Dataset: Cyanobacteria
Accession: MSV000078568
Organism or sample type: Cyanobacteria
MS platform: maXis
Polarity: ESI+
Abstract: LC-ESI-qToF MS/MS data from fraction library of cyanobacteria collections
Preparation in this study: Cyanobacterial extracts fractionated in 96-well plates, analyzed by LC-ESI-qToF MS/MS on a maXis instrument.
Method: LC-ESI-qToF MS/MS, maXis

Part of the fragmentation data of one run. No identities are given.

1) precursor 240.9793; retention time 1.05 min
54.897 10
106.999 6
115.143 7
115.902 8
121.965 11
134.962 8
148.948 9
162.973 100
163.983 8
164.977 10
165.967 7
180.985 38
181.064 6
196.099 8
198.139 8
225.147 6
226.052 6
228.964 10

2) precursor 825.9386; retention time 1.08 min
176.028 61
276.933 83
335.904 65
345.938 80
439.985 62
461.804 100
484.527 62
561.938 82
580.442 65
580.927 64
581.929 71
582.952 59
647.526 61
693.946 83
707.946 71
734.010 58
822.013 59
823.050 61

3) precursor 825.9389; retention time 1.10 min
217.125 46
293.026 38
353.923 41
366.930 37
431.073 44
449.916 49
479.926 41
555.447 43
560.924 43
561.914 40
575.152 42
581.932 100
583.931 40
701.818 53
713.969 41
807.245 40
822.013 58
823.020 57

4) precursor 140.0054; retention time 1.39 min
97.995 63
98.991 13
101.005 7
101.991 7
107.000 100
107.052 8
107.997 15
108.992 7
109.009 17
116.004 86
117.002 7
121.041 13
122.110 9
128.014 9
128.036 8
137.020 7
138.112 8
140.005 16

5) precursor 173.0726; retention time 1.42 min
91.057 6
97.994 63
99.088 7
107.000 100
116.005 83
117.004 6
122.969 6
125.010 10
134.945 7
137.000 62
140.824 7
144.133 6
146.006 51
146.096 10
146.116 7
154.052 6
157.060 6
173.076 39

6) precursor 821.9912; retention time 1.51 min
240.101 43
272.931 47
277.158 47
280.201 46
284.985 53
401.100 57
552.865 54
577.984 52
583.933 37
622.071 54
693.937 100
694.949 36
749.884 63

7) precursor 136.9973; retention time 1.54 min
89.979 6
91.000 7
97.996 79
98.983 5
100.980 5
106.949 6
106.999 100
107.997 9
109.005 8
110.006 6
116.005 61
116.997 6
117.034 10
119.079 6
125.010 9
134.917 5
134.945 6

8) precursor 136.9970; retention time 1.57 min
90.985 5
90.998 6
97.954 5
97.994 47
98.999 7
99.014 8
101.012 7
107.000 100
108.994 7
109.010 6
110.017 5
116.005 95
116.967 6
120.000 5
123.991 6
134.945 5

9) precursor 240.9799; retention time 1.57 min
45.002 6
134.980 8
146.014 7
148.029 9
162.975 100
163.970 7
164.970 8
171.003 6
180.982 13
181.983 7
195.175 6
196.121 7
221.145 5
227.094 6
228.124 7

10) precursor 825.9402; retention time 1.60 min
301.224 56
337.112 58
358.893 50
373.907 53
391.935 50
451.914 50
464.025 64
581.919 49
590.263 75
617.385 53
624.909 51
649.364 50
693.946 54
695.960 68
782.196 56
822.029 100
824.029 60

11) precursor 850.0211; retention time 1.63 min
161.025 6
175.983 7
554.378 7
589.074 7
598.019 6
618.751 8
656.871 6
673.923 6
675.959 10
676.003 4
677.249 6
693.992 6
695.978 6
808.000 100
808.085 11
808.845 7
809.009 26
809.988 8

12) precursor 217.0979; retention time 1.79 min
89.983 10
97.994 32
107.000 28
107.999 9
110.992 10
116.004 45
134.960 10
137.001 65
137.998 35
140.048 10
140.996 12
146.005 100
147.005 30
155.005 9
157.011 14
176.008 16
201.002 11
215.090 15

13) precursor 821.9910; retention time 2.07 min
245.893 56
289.932 89
300.917 81
335.894 65
469.918 65
471.908 65
507.900 58
581.927 47
677.969 55
684.775 61
689.997 77
693.947 94
719.382 79
760.479 74
789.988 79
821.993 100

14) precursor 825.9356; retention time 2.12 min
199.090 79
266.874 59
353.124 56
357.907 71
360.880 51
454.972 53
461.237 56
469.923 57
471.922 81
492.666 93
497.874 51
554.853 51
566.942 69
669.707 53
670.052 73
693.947 100
750.810 80
822.996 51

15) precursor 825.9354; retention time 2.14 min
308.085 77
314.877 61
370.994 68
413.925 68
487.802 70
581.935 100
582.932 68
583.916 72
614.820 65
625.619 77
646.708 63
693.945 70
695.960 86
700.856 65
710.477 74
714.525 86
755.315 63
763.365 75

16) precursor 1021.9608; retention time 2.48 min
295.192 6
520.492 8
528.493 12
529.493 6
558.494 18
559.006 6
579.013 7
627.054 7
701.306 8
782.419 7
843.834 7
910.443 8
943.992 100
944.194 7
944.292 8
944.989 10
945.992 12
1001.791 8

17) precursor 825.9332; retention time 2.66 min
249.009 76
337.901 87
355.905 71
366.932 82
399.117 65
404.959 82
452.912 73
565.106 71
581.929 82
583.924 93
618.741 73
670.017 73
673.933 78
693.941 100
695.937 65
710.919 89
767.479 84
781.946 69

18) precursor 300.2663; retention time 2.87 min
123.127 38
140.144 100
162.975 56
171.066 38
180.075 42
180.987 51
215.110 43
222.011 51
235.162 83
256.264 43
257.249 78
258.248 39
261.074 48
263.729 97
264.234 61
277.146 39
293.323 49
298.308 59

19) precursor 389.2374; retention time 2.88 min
136.976 51
149.026 51
151.079 61
187.044 47
204.930 45
214.984 57
216.979 50
217.160 61
230.889 50
230.965 48
233.035 53
249.112 47
252.879 45
300.283 54
312.983 52
369.030 46
373.181 50
387.204 100

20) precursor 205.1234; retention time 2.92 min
86.991 14
123.060 11
135.050 11
135.075 11
136.978 14
141.037 12
143.997 11
146.005 12
154.802 16
162.973 72
163.075 11
165.076 14
171.040 13
173.079 16
177.052 14
178.120 100
180.131 13
189.163 11

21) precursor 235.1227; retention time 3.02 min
61.055 76
95.018 61
152.992 61
156.079 76
159.077 64
161.094 58
161.139 76
165.068 62
174.006 76
179.109 62
196.060 85
196.110 67
210.947 67
216.098 62
217.157 58
225.060 61
233.117 100
233.152 85

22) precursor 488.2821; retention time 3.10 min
199.115 19
223.031 19
276.278 22
335.711 20
407.057 19
412.304 19
413.264 100
414.271 21
416.693 20
432.276 18
435.256 18
453.291 19
467.776 19
470.285 62
470.383 17
471.290 21
471.331 23
473.097 22

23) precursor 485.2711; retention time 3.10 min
159.127 26
211.149 26
255.175 26
263.129 26
319.236 42
324.963 25
337.253 31
391.220 25
395.264 34
412.285 39
413.267 100
414.281 26
430.295 39
431.290 37
448.307 36
466.313 76
467.322 36
470.280 88

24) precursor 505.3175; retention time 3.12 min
154.985 59
166.092 49
172.974 65
178.886 53
184.962 65
204.102 52
217.066 49
221.169 56
235.130 51
251.160 51
305.178 71
321.150 58
329.245 52
379.946 54
400.372 59
417.181 53
502.451 100
503.466 79

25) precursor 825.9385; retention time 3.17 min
133.979 58
234.151 93
294.134 55
359.090 88
449.930 73
469.911 69
473.041 84
491.932 61
493.111 66
581.938 100
608.298 67
633.741 82
655.791 58
671.204 60
748.927 60
776.777 57
777.458 57
823.108 58

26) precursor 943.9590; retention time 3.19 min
283.114 75
310.050 86
415.029 84
445.042 79
460.321 77
601.017 79
616.927 100
674.963 67
709.791 77
724.027 65
743.964 72
769.869 83
814.067 88
848.379 72
852.767 77
872.268 84
912.000 70
934.961 68

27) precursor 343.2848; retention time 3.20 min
95.082 8
123.118 10
151.064 7
160.130 7
163.113 10
169.037 8
169.125 7
183.032 9
229.114 10
240.231 100
241.238 33
242.243 8
245.148 8
261.067 7
267.069 7
296.162 7
341.204 8
341.264 10

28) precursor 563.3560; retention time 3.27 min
136.972 43
271.172 26
296.261 26
299.934 23
300.272 26
326.888 24
401.145 29
412.096 28
470.569 25
498.493 29
504.998 24
507.896 26
523.476 26
528.498 100
528.982 24
540.028 28
540.495 29
561.303 28

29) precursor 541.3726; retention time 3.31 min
101.019 12
264.134 11
338.097 12
471.976 13
480.473 18
480.991 11
489.485 24
498.491 100
498.991 29
501.762 13
507.497 38
509.907 18
510.004 21
519.007 12
519.487 12
520.476 12
528.492 39
539.009 12

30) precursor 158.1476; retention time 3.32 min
89.023 9
95.123 12
97.994 59
98.088 10
98.994 22
99.987 9
101.001 10
107.000 93
107.999 9
116.005 100
116.973 22
120.959 9
125.007 11
129.072 12
134.974 11
137.002 33
139.071 13
147.002 11
